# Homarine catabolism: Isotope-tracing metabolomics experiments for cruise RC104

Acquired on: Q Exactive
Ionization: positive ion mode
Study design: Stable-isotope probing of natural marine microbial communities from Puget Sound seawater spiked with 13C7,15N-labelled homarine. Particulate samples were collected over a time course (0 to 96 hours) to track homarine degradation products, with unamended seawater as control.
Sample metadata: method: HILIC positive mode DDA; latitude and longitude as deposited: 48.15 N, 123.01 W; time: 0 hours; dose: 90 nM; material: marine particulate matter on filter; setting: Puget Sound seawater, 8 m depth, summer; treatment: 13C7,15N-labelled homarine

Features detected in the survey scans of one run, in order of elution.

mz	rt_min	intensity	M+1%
131.118	21.88	8.2e3	-
436.342	21.90	4.1e4	-
226.180	21.90	2.4e4	-
279.159	21.90	1.7e4	-
244.190	21.90	1.6e4	-
95.086	21.90	1.4e4	-
172.116	21.90	7.9e3	-
244.934	21.90	7.8e3	-
238.951	21.90	7.5e3	-
245.968	21.90	7.0e3	-
225.984	21.93	1.3e4	-
81.521	21.93	9.9e3	-
153.051	21.93	9.4e3	-
330.975	21.93	8.3e3	-
252.144	21.93	7.2e3	-
243.207	21.93	7.1e3	-
237.954	21.93	6.9e3	-
419.315	21.95	3.4e4	-
137.056	21.95	7.4e3	-
183.081	21.97	1.0e4	-
222.112	21.97	9.9e3	-
434.929	21.97	9.1e3	-
181.994	21.97	9.1e3	-
244.023	21.97	8.7e3	-
101.079	21.97	7.5e3	-
136.950	21.97	6.8e3	-
241.982	21.97	6.6e3	-
202.997	21.99	8.9e3	-
127.017	21.99	7.5e3	-
104.049	21.99	7.3e3	-
308.990	21.99	7.1e3	-
211.169	21.99	7.1e3	-
192.954	21.99	7.1e3	-
142.048	22.02	1.8e4	-
123.015	22.02	8.3e3	-
74.531	22.02	7.8e3	-
122.970	22.02	7.4e3	-
257.153	22.04	8.3e3	-
132.102	22.04	7.6e3	-
169.122	22.04	6.9e3	-
178.963	22.06	8.4e3	-
213.281	22.06	7.7e3	-
345.916	22.09	9.4e3	-
179.064	22.09	7.3e3	-
165.064	22.11	4.6e4	-
221.023	22.11	3.8e4	-
198.009	22.11	3.4e4	-
415.981	22.11	7.9e3	-
343.295	22.14	9.2e3	-
167.107	22.14	8.4e3	-
309.953	22.14	7.5e3	-
315.003	22.14	7.5e3	-
359.138	22.14	7.4e3	-
283.954	22.16	9.7e3	-
142.003	22.16	9.4e3	-
121.973	22.16	7.4e3	-
165.064	22.18	4.5e4	-
97.040	22.18	1.2e4	-
649.881	22.18	7.6e3	-
109.101	22.18	7.5e3	-
175.053	22.18	7.1e3	-
102.067	22.18	6.9e3	-
122.688	22.21	1.3e4	-
525.893	22.21	7.7e3	-
294.978	22.21	7.7e3	-
172.958	22.21	6.8e3	-
149.117	22.21	6.5e3	-
436.342	22.23	2.1e4	-
419.315	22.23	1.6e4	-
142.048	22.23	1.6e4	-
183.035	22.23	1.3e4	-
244.190	22.23	1.0e4	-
125.107	22.23	9.7e3	-
179.054	22.23	9.2e3	-
544.938	22.23	8.0e3	-
332.279	22.23	7.6e3	-
190.050	22.23	7.4e3	-
256.976	22.25	8.0e3	-
170.096	22.25	6.9e3	-
123.055	22.28	7.2e3	-
118.123	22.28	7.0e3	-
203.955	22.28	6.9e3	-
156.982	22.30	3.0e4	-
123.394	22.30	1.1e4	-
268.977	22.30	8.7e3	-
214.902	22.30	8.4e3	-
213.281	22.30	8.2e3	-
111.117	22.30	7.6e3	-
315.003	22.30	7.6e3	-
330.975	22.30	6.7e3	-
470.938	22.33	8.6e3	-
178.963	22.35	7.5e3	-
345.915	22.35	6.6e3	-
142.048	22.38	1.5e4	-
234.185	22.38	1.1e4	-
158.165	22.38	8.3e3	-
211.169	22.38	6.7e3	-
165.064	22.40	3.7e4	-
115.060	22.40	9.9e3	-
331.011	22.40	8.7e3	-
